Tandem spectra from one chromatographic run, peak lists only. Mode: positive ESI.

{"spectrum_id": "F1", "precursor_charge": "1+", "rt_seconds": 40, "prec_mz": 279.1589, "peak_list": [[91.1150, 100], [266.9750, 95], [56.9960, 36], [80.9671, 29], [151.0940, 27], [72.9410, 26], [95.0611, 26], [97.0461, 26], [109.1441, 25], [69.0030, 18], [225.1400, 17], [70.9850, 15], [149.8131, 14], [83.0391, 13], [269.0280, 13], [85.0990, 12], [149.1960, 12], [135.0611, 11]]}

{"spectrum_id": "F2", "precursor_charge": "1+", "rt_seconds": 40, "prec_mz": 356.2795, "peak_list": [[72.9710, 100], [285.9860, 97], [91.0080, 72], [92.0450, 33], [285.1040, 29], [56.9820, 25], [73.9800, 25], [284.7341, 20], [270.1630, 17], [269.0030, 15], [249.0851, 14], [161.0891, 13], [89.0660, 10], [189.1420, 9], [85.0450, 8], [288.2310, 7], [70.9960, 6], [70.0830, 6]]}

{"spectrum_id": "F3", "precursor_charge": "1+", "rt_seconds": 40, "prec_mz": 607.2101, "peak_list": [[224.9821, 100], [239.0780, 71], [221.1541, 52], [225.9400, 43], [222.2191, 39], [167.0091, 35], [590.2200, 27], [298.9600, 27], [90.9971, 21], [531.5190, 19], [590.8400, 19], [148.9830, 17], [317.1360, 14], [73.1040, 13], [445.9561, 12], [226.9660, 12], [482.8090, 11], [299.8590, 11]]}

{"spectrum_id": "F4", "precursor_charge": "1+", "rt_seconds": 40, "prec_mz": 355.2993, "peak_list": [[284.9181, 100], [91.0070, 68], [72.9611, 57], [268.9471, 15], [199.1481, 4], [56.9230, 4], [74.8951, 4], [85.0880, 4], [112.9670, 3], [338.9641, 3]]}

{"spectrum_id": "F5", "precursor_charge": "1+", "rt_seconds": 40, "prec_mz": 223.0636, "peak_list": [[149.9521, 100], [148.9750, 74], [100.0760, 44], [90.9700, 35], [73.0011, 35], [93.0980, 24], [210.1740, 23], [168.0590, 22], [73.9611, 21], [75.0120, 20], [54.9490, 19], [196.0070, 18], [164.1101, 15], [181.9351, 14], [182.9810, 14], [177.9690, 12], [178.8380, 12], [155.8540, 11]]}

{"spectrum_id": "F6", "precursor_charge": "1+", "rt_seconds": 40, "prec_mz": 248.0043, "peak_list": [[54.9921, 100], [230.0240, 97], [114.0220, 92], [127.1110, 82], [202.0471, 71], [152.9470, 65], [224.9071, 65], [129.1001, 63], [161.9550, 56], [98.9200, 53], [78.9970, 53], [130.1260, 50], [206.1341, 45], [222.1870, 43], [122.0001, 43], [68.9760, 41], [73.0111, 40], [142.9350, 38]]}

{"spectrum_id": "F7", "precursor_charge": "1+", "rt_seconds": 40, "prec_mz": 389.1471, "peak_list": [[129.1001, 100], [147.1290, 68], [227.0830, 66], [229.0380, 58], [224.9261, 57], [91.0831, 50], [329.0781, 49], [149.0210, 48], [240.9390, 47], [228.0630, 39], [166.9801, 38], [71.0130, 37], [371.0380, 36], [299.9900, 35], [299.0751, 34], [222.9160, 32], [230.9610, 30], [239.1110, 28]]}

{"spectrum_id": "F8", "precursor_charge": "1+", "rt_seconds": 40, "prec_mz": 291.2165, "peak_list": [[101.0120, 100], [148.9610, 15], [123.0290, 14], [56.9110, 9], [209.0770, 8], [94.9851, 7], [59.0310, 7], [111.1271, 6], [218.9301, 5], [234.9931, 5], [257.1730, 5], [135.0020, 5], [275.1441, 5], [136.9041, 5], [160.8941, 5], [173.1551, 4], [121.0930, 4], [189.1370, 3]]}

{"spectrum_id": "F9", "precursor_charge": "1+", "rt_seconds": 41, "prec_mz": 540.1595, "peak_list": [[540.1631, 100], [300.8640, 78], [298.8790, 65], [300.0290, 57], [299.2610, 56], [418.9581, 54], [417.8980, 51], [301.9310, 49], [303.1691, 39], [507.9080, 32], [322.1340, 30], [301.2330, 30], [505.3940, 26], [331.9451, 26], [426.9930, 25], [429.9661, 25], [90.9120, 23], [506.4270, 23]]}

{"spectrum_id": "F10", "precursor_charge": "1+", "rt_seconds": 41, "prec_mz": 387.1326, "peak_list": [[227.0930, 100], [225.0170, 87], [241.0311, 48], [223.0331, 40], [148.9580, 35], [226.0890, 29], [167.1010, 26], [239.0220, 25], [300.9490, 23], [73.0480, 21], [90.9171, 21], [221.0231, 20], [245.9230, 17], [229.0081, 15], [283.0431, 14], [239.9171, 14], [168.8870, 13], [99.0531, 12]]}

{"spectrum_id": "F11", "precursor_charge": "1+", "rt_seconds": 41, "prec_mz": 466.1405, "peak_list": [[362.9410, 100], [360.6610, 62], [361.2430, 62], [223.1320, 50], [91.0630, 36], [325.8580, 36], [170.1170, 34], [179.1270, 32], [312.1780, 31], [68.9821, 31], [224.9210, 28], [119.9230, 27], [393.0231, 25], [201.9490, 25], [402.1930, 24], [205.0520, 24], [344.6880, 24], [432.9350, 23]]}

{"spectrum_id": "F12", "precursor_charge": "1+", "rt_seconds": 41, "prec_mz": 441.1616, "peak_list": [[99.0130, 100], [352.1201, 29], [315.0481, 6]]}

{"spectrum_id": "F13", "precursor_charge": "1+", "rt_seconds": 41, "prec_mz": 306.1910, "peak_list": [[99.0380, 100], [73.0761, 21], [164.0380, 11], [288.9520, 11], [113.0421, 10], [246.1370, 9], [97.1320, 8], [194.0790, 8], [288.2520, 8], [161.0560, 7], [172.1100, 7], [109.1420, 7], [158.8541, 7], [135.1140, 7], [264.1060, 6], [198.9721, 6], [80.9990, 6], [242.8221, 5]]}

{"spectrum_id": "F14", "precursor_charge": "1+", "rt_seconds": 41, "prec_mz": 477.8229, "peak_list": [[372.1410, 100], [300.0470, 70], [239.9350, 64], [227.0351, 60], [238.8950, 55], [297.9201, 45], [284.7840, 44], [302.0521, 40], [241.1610, 38], [301.0441, 37], [148.9970, 37], [166.8940, 35], [422.7141, 34], [242.1730, 33], [355.2580, 32], [227.9790, 31], [150.8770, 30], [460.5360, 29]]}

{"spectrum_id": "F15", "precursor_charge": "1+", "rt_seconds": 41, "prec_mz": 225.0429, "peak_list": [[54.9740, 100], [82.9921, 52], [73.0301, 21], [209.0620, 8], [123.0421, 5], [69.0031, 5], [95.0611, 4], [121.0680, 4], [57.0480, 3], [107.0250, 3], [84.9921, 3]]}

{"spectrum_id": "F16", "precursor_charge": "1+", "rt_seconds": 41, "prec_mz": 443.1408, "peak_list": [[203.1010, 100], [185.0600, 26], [139.0790, 14], [71.0380, 11], [56.9790, 7], [121.0430, 5], [239.9600, 3], [315.1720, 3]]}

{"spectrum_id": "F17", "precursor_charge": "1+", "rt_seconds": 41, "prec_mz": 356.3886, "peak_list": [[285.9961, 100], [91.0170, 88], [72.9340, 58], [285.0211, 54], [84.9560, 35], [73.9061, 31], [249.0501, 30], [269.8980, 25], [161.1101, 17], [268.8660, 16], [176.1851, 15], [57.0290, 14], [92.0550, 14], [303.2951, 12], [227.2361, 11], [146.9381, 11], [86.0450, 9], [100.0830, 8]]}

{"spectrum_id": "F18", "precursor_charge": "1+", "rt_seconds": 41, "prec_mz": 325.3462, "peak_list": [[56.9160, 100], [97.0920, 57], [85.0470, 55], [69.0950, 44], [307.2020, 36], [71.0911, 35], [110.9930, 29], [94.9571, 24], [223.0961, 22], [188.9660, 19], [58.9761, 19], [289.2231, 19], [122.9751, 19], [125.0770, 18], [101.0540, 17], [135.1431, 16], [283.1870, 16], [81.0380, 16]]}

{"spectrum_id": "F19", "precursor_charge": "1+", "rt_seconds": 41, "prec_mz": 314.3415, "peak_list": [[91.0910, 100], [225.1110, 80], [92.0370, 56], [149.0430, 43], [81.0510, 34], [149.9360, 31], [99.0670, 10], [226.0461, 8], [56.9920, 6], [78.9930, 4], [153.1031, 3]]}

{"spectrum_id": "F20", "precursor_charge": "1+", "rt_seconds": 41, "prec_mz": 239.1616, "peak_list": [[222.0710, 100], [72.9720, 27], [90.9521, 21], [195.0031, 14], [74.0140, 13], [95.0740, 13], [92.0990, 12], [99.0641, 12], [57.0510, 11], [157.8741, 11], [89.0280, 11], [105.9801, 11], [111.0781, 10], [97.0661, 10], [125.0380, 10], [107.0380, 9], [212.0050, 8], [166.8330, 8]]}

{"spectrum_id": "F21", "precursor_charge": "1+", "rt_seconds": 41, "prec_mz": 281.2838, "peak_list": [[266.9980, 100], [265.0410, 72], [91.0020, 52], [73.0430, 51], [150.0280, 41], [151.0650, 35], [263.1370, 35], [57.0310, 32], [225.1411, 32], [109.1160, 24], [97.0310, 19], [148.9501, 18], [69.0240, 15], [123.0200, 14], [245.1111, 14], [136.9120, 14], [164.9970, 14], [124.9150, 13]]}

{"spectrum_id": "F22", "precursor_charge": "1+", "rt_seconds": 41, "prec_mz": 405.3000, "peak_list": [[226.9760, 100], [227.8920, 92], [298.1230, 82], [226.1130, 52], [70.9760, 49], [90.9460, 47], [149.0051, 40], [300.9570, 39], [168.9861, 38], [242.1091, 35], [239.0720, 30], [225.0851, 29], [296.9430, 28], [223.9741, 28], [341.8071, 28], [240.1480, 27], [221.9780, 25], [72.9731, 22]]}

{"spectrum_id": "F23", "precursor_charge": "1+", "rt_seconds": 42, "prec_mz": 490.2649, "peak_list": [[98.9901, 100], [453.6590, 52], [419.9151, 40], [481.9170, 35], [455.1041, 33], [472.2620, 26], [430.7850, 24], [129.0150, 19], [236.1920, 18], [330.3521, 17], [190.8230, 17], [339.1960, 16], [90.9720, 16], [123.0440, 16], [418.9470, 15], [191.1870, 15], [181.0750, 15], [251.1280, 14]]}

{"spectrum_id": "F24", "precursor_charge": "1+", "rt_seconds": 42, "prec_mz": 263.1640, "peak_list": [[245.0110, 100], [95.1121, 63], [216.9920, 62], [109.0410, 50], [163.0250, 38], [219.0540, 37], [57.0631, 35], [135.1521, 35], [69.0110, 34], [147.1541, 33], [54.9800, 32], [160.8741, 30], [220.0391, 28], [137.0961, 27], [81.0391, 27], [125.0771, 25], [132.9660, 22], [149.0630, 22]]}

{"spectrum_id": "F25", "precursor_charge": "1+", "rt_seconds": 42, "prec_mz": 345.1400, "peak_list": [[222.0540, 100], [204.0030, 43], [326.9821, 12], [69.0531, 8], [84.9240, 7], [261.1260, 7], [173.1381, 6], [287.8320, 6], [108.9730, 6], [178.9810, 5], [245.2860, 5], [147.1020, 5], [163.0601, 5], [137.1620, 5], [90.9331, 5], [203.0570, 5], [83.0871, 5], [140.8250, 5]]}

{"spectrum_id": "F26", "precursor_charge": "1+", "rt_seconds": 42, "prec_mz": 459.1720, "peak_list": [[226.0020, 100], [224.9721, 79], [239.1010, 74], [149.1591, 65], [240.0250, 56], [221.0450, 51], [149.9330, 48], [299.1021, 46], [299.8960, 44], [167.0090, 44], [222.1280, 41], [168.0761, 36], [296.0190, 24], [72.9531, 22], [300.2240, 21], [370.0440, 20], [226.9180, 19], [228.0731, 15]]}

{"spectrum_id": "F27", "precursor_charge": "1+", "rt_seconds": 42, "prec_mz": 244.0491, "peak_list": [[83.0851, 100], [54.9781, 74], [159.9660, 35], [73.0061, 22], [215.9910, 15], [84.9530, 13], [112.0490, 12], [226.1950, 12], [129.9250, 7], [188.0160, 6], [132.0260, 5], [141.0491, 4], [180.2031, 4], [56.9730, 4], [162.1000, 4], [116.8671, 4], [97.1271, 4], [158.0151, 4]]}

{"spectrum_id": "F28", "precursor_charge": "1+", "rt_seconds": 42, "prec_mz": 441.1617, "peak_list": [[99.0230, 100], [353.0210, 58], [71.0591, 14], [216.0030, 13], [100.1330, 12], [241.9141, 11], [229.0850, 11], [398.8571, 10], [390.8720, 9], [175.1710, 7], [369.1990, 7], [389.4610, 6], [340.1990, 6], [257.1660, 6], [428.1440, 6], [373.9120, 6], [174.8300, 5], [215.0300, 5]]}

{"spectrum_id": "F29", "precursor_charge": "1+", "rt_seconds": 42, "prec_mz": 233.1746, "peak_list": [[68.9331, 100], [56.9041, 99], [214.9651, 92], [59.0560, 69], [173.0251, 68], [177.0090, 68], [162.9850, 58], [159.0950, 57], [95.0381, 57], [187.0700, 56], [135.0651, 54], [105.1161, 53], [144.8900, 50], [218.9940, 48], [54.9601, 41], [174.9890, 40], [157.9270, 35], [99.0031, 34]]}

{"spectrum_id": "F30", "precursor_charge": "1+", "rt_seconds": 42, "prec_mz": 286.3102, "peak_list": [[56.9590, 100], [219.0890, 37], [269.1880, 37], [68.9540, 36], [162.9260, 35], [145.0770, 28], [161.0011, 28], [244.8800, 27], [217.1940, 27], [111.0351, 25], [85.1030, 24], [216.8250, 22], [218.7460, 21], [262.9270, 19], [125.1251, 19], [269.8911, 18], [114.0251, 17], [233.0291, 17]]}

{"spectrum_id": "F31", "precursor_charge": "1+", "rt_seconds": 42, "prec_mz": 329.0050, "peak_list": [[90.9990, 100], [98.9981, 41], [148.9550, 39], [223.0970, 23], [240.9671, 14], [240.0770, 10], [174.8871, 9], [222.0851, 8], [277.1210, 8], [226.8610, 7], [201.1850, 7], [221.0210, 6], [172.8960, 6], [83.0301, 5], [266.1200, 5], [239.0861, 5], [198.9910, 5], [310.2480, 5]]}

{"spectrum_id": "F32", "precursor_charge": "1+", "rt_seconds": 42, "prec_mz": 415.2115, "peak_list": [[118.9600, 100], [120.0621, 94], [345.9471, 75], [85.0000, 42], [90.9980, 34], [128.9611, 25], [146.9720, 23], [72.9360, 23], [111.0300, 19], [71.0390, 17], [80.8730, 17], [346.3461, 16], [133.0400, 15], [345.2220, 15], [255.2500, 15], [344.7971, 13], [144.9390, 12], [184.0331, 11]]}

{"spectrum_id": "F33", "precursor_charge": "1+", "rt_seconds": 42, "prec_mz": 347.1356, "peak_list": [[224.0570, 100], [329.2961, 85], [108.0750, 74], [109.0310, 39], [153.0760, 37], [270.8151, 31], [94.9621, 29], [215.8990, 29], [172.8940, 28], [318.9150, 26], [93.0280, 25], [291.1611, 22], [121.0501, 22], [285.2300, 21], [276.8240, 20], [70.9820, 20], [301.0430, 19], [214.8250, 19]]}

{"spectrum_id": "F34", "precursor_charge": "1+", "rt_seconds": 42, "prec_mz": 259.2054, "peak_list": [[215.0440, 100], [158.9400, 83], [128.9760, 62], [111.1460, 44], [217.0611, 34], [240.9191, 30], [137.1261, 29], [212.8640, 28], [56.9900, 28], [166.9380, 28], [70.9700, 26], [156.8561, 25], [203.2470, 25], [135.1451, 22], [185.0670, 20], [81.0870, 19], [55.0051, 19], [160.9611, 19]]}

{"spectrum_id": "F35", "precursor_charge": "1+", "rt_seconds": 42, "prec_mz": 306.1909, "peak_list": [[120.9820, 100], [213.2011, 33], [59.0440, 16], [95.0780, 15], [261.1280, 12], [131.0270, 11], [135.1260, 10], [212.8340, 9], [190.9921, 9], [125.1271, 8], [133.0410, 7], [270.9580, 7], [279.1380, 7], [289.0951, 6], [151.0551, 6], [123.1530, 6], [201.0970, 6], [109.0500, 6]]}

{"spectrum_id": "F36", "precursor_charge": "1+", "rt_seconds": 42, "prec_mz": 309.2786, "peak_list": [[59.0010, 100], [56.9480, 12], [117.0400, 8], [123.0011, 7], [83.0120, 3], [95.1010, 3]]}

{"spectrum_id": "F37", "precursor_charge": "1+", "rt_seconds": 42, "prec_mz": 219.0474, "peak_list": [[91.0530, 100], [73.0321, 97], [95.0480, 9], [74.9960, 4], [137.0630, 4], [161.0570, 4], [179.0650, 4], [105.0440, 3], [143.0220, 3], [207.0381, 3]]}

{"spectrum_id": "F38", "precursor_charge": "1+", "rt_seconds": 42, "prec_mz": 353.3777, "peak_list": [[99.0420, 100], [57.0181, 82], [71.0480, 67], [99.9680, 62], [69.0410, 54], [85.0801, 49], [335.2060, 41], [54.9450, 41], [237.1650, 35], [121.0720, 31], [229.8670, 25], [100.9570, 21], [123.0000, 20], [251.2490, 18], [325.4020, 17], [87.0700, 15], [230.2901, 14], [108.9090, 14]]}

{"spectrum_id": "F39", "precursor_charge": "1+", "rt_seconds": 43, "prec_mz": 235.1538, "peak_list": [[179.0811, 100], [57.0011, 97], [123.0611, 9], [217.2010, 7], [95.0050, 7], [101.0700, 6], [218.0840, 5], [147.0931, 5], [175.1021, 4], [137.0210, 4], [105.0240, 4], [109.1441, 4], [219.0890, 4], [107.1451, 3], [80.9881, 3], [161.0650, 3], [84.9971, 3], [119.1350, 3]]}

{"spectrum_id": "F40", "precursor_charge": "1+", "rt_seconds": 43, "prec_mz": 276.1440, "peak_list": [[235.2081, 100], [156.9530, 42], [159.0440, 25], [221.0990, 20], [56.9990, 20], [178.9961, 15], [183.1030, 15], [176.9990, 13], [170.9270, 9], [160.9900, 9], [80.9321, 8], [201.2031, 8], [99.0021, 8], [136.9520, 7], [203.0660, 7], [129.0331, 7], [82.9670, 7], [188.9430, 6]]}

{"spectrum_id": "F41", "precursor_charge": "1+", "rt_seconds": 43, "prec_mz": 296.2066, "peak_list": [[226.0921, 100], [225.0450, 48], [72.9861, 28], [91.0820, 23], [227.9980, 13], [87.0311, 12], [91.9810, 11], [73.9950, 11], [227.0160, 10], [58.9710, 3]]}

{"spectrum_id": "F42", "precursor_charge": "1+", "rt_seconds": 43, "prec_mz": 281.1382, "peak_list": [[266.9211, 100], [72.9211, 63], [264.9280, 55], [91.0140, 51], [56.9450, 40], [94.9850, 24], [108.9930, 18], [68.9891, 18], [149.0141, 15], [228.9610, 15], [221.2270, 14], [263.0210, 14], [113.1440, 12], [150.9980, 12], [81.0410, 11], [85.0480, 11], [137.1060, 11], [107.0411, 10]]}

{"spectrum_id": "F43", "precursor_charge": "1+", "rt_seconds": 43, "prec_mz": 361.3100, "peak_list": [[128.9440, 100], [343.2801, 45], [56.9270, 38], [269.2700, 37], [100.0240, 36], [161.1740, 33], [149.0700, 27], [83.1120, 26], [259.3090, 25], [97.0920, 24], [98.8860, 23], [142.9660, 23], [121.0840, 22], [286.9471, 21], [219.7550, 21], [106.0461, 20], [164.0841, 19], [163.1181, 18]]}

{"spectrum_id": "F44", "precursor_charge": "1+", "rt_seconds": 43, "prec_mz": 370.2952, "peak_list": [[300.0271, 100], [149.0291, 92], [167.0040, 88], [168.0311, 56], [150.0291, 53], [299.1380, 32], [282.0930, 22], [328.0651, 20], [72.9970, 14], [281.0320, 8], [91.0230, 7], [284.0221, 7], [298.1640, 5], [97.1080, 5], [327.2300, 5], [169.1200, 4], [282.9171, 3]]}

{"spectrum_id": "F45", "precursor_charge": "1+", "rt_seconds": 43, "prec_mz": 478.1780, "peak_list": [[371.0951, 100], [301.0650, 89], [239.0090, 68], [221.0831, 57], [297.1411, 56], [241.0880, 50], [227.0550, 47], [149.0930, 44], [223.0231, 37], [224.9671, 35], [166.9980, 33], [298.9720, 32], [240.0060, 30], [226.0470, 27], [300.0840, 26], [369.1270, 23], [295.0260, 21], [221.9970, 18]]}

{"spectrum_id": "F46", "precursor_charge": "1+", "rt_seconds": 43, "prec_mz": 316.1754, "peak_list": [[271.0020, 100], [120.9460, 97], [57.0170, 67], [55.0430, 65], [104.9221, 63], [149.1300, 59], [122.9360, 54], [159.1480, 54], [257.2310, 49], [229.2170, 43], [98.9531, 40], [227.1770, 39], [184.9300, 38], [216.2750, 38], [101.0661, 33], [109.0300, 31], [135.1370, 30], [215.0191, 30]]}

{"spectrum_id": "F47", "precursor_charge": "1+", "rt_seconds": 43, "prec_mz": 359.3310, "peak_list": [[99.0380, 100], [100.0230, 39], [270.1041, 15], [55.0770, 6], [226.0360, 5], [269.1341, 4], [177.0001, 4], [341.0850, 3], [72.9540, 3], [81.0070, 3]]}

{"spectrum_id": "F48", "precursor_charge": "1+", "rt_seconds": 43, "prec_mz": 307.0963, "peak_list": [[101.0530, 100], [59.0100, 77], [56.9061, 73], [120.9471, 41], [99.0421, 26], [116.0591, 20], [159.0231, 18], [90.9650, 18], [177.0001, 18], [89.0310, 16], [142.1000, 16], [121.9250, 15], [128.9110, 14], [262.1860, 14], [171.1060, 13], [268.8381, 12], [148.9181, 11], [193.2401, 11]]}

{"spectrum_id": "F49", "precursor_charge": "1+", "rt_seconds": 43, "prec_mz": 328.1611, "peak_list": [[239.0300, 100], [221.1660, 85], [224.9581, 37], [98.9970, 17], [72.9091, 9], [90.9480, 7], [233.9291, 5], [56.9651, 5], [227.0821, 5], [152.9570, 4], [164.0700, 4], [164.9630, 4], [71.0790, 4], [149.0481, 4], [230.0010, 3], [229.0520, 3]]}

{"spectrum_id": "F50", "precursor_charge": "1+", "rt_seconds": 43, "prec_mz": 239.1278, "peak_list": [[221.1640, 100], [90.9911, 44], [73.1000, 37], [88.9941, 19], [105.0660, 13], [56.9640, 12], [163.0940, 10], [123.1130, 9], [97.0380, 9], [54.9970, 8], [133.0311, 8], [121.1230, 7], [148.9850, 7], [94.9651, 7], [119.0901, 6], [69.0811, 6], [83.0850, 5], [165.1320, 5]]}

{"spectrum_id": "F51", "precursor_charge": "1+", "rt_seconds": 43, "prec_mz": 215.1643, "peak_list": [[99.9901, 100], [121.0451, 92], [128.0031, 60], [54.9011, 42], [99.0110, 38], [69.0050, 26], [180.1370, 26], [56.9940, 21], [169.1240, 14], [72.8780, 14], [127.1140, 14], [109.0890, 13], [97.0900, 13], [159.1561, 13], [137.0300, 12], [95.0551, 12], [173.0421, 12], [122.9970, 12]]}

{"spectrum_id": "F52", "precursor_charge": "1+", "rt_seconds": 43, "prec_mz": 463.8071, "peak_list": [[360.9771, 100], [431.0970, 25], [407.9060, 16], [342.9070, 14], [73.0361, 12], [358.9571, 11], [148.9850, 9], [430.6970, 8], [91.0300, 8], [359.9290, 7], [225.0701, 5], [150.1140, 5], [166.9890, 5], [351.7791, 4], [395.8961, 4], [218.8960, 4], [344.9690, 4], [425.9880, 4]]}

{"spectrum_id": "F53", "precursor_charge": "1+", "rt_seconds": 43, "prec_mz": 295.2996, "peak_list": [[225.0641, 100], [91.0670, 22], [73.0070, 21], [226.9380, 15], [56.9561, 3]]}

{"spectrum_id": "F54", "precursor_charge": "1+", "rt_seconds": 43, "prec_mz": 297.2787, "peak_list": [[227.0240, 100], [225.0390, 37], [90.9641, 28], [73.0791, 22], [226.0620, 20], [54.9540, 18], [282.9170, 14], [93.0501, 10], [81.0561, 9], [68.9560, 8], [56.9901, 7], [75.0041, 6], [74.0161, 6], [71.0160, 6], [228.8570, 6], [281.0271, 5], [229.1970, 5], [82.9600, 5]]}

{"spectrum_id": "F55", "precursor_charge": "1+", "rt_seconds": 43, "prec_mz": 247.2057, "peak_list": [[224.0560, 100], [100.0921, 33], [229.0970, 26], [68.9390, 22], [114.9090, 19], [163.0280, 18], [148.9631, 16], [160.9060, 16], [109.0230, 16], [85.9550, 15], [121.0840, 14], [123.0571, 14], [158.8621, 13], [187.2310, 12], [57.0351, 12], [173.1191, 12], [203.0470, 11], [219.1170, 11]]}

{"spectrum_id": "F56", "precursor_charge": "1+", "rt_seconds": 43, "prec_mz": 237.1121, "peak_list": [[94.9911, 100], [56.9310, 93], [219.2010, 75], [58.9361, 69], [161.1940, 68], [137.0600, 66], [135.0110, 65], [180.9910, 63], [107.0990, 56], [81.0561, 55], [177.1860, 55], [121.1350, 54], [109.0440, 50], [148.9871, 45], [133.1460, 44], [201.1680, 44], [179.1440, 42], [219.9120, 41]]}

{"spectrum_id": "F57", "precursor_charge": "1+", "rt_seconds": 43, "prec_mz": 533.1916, "peak_list": [[221.0360, 100], [224.9821, 93], [222.1001, 78], [240.0020, 78], [239.1200, 72], [299.0390, 62], [149.0390, 54], [299.8461, 38], [296.1710, 35], [226.1650, 32], [90.9210, 27], [370.2080, 26], [225.7570, 24], [167.0560, 19], [150.0131, 16], [168.0720, 14], [300.3101, 12], [72.9550, 12]]}

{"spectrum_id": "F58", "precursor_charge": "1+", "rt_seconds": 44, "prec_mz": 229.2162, "peak_list": [[100.0390, 100], [68.9970, 38], [107.9751, 23], [114.1490, 23], [115.1170, 20], [54.9951, 16], [87.9331, 9], [151.0280, 9], [83.0520, 5], [72.9640, 5], [211.0580, 5], [57.0100, 4], [109.0010, 4], [66.9980, 4], [173.0190, 4], [105.0020, 4], [142.1410, 4], [101.0161, 3]]}

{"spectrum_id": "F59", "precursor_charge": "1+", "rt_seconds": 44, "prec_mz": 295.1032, "peak_list": [[228.1470, 100], [226.0161, 55], [91.0980, 30], [73.0931, 28], [227.1690, 21], [230.0201, 21], [99.0971, 20], [282.0220, 16], [284.2110, 14], [92.9111, 12], [228.9840, 12], [280.1641, 12], [56.9941, 11], [226.8040, 11], [55.9921, 10], [74.0521, 10], [81.0980, 10], [100.0330, 9]]}

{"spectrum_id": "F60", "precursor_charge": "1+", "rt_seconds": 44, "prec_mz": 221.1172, "peak_list": [[91.0530, 100], [73.0011, 100], [204.0240, 80], [74.0041, 55], [92.0411, 55], [166.0800, 4], [139.9970, 4], [124.0371, 4], [76.0750, 4], [96.0270, 4], [208.1231, 3], [94.9150, 3]]}

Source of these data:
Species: Homo sapiens
MS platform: Orbitrap Eclipse
Preparation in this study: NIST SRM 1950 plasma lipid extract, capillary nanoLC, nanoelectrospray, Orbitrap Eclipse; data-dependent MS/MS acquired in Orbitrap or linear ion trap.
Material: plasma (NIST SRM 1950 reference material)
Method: MS/MS in quadrupole linear ion trap
Project: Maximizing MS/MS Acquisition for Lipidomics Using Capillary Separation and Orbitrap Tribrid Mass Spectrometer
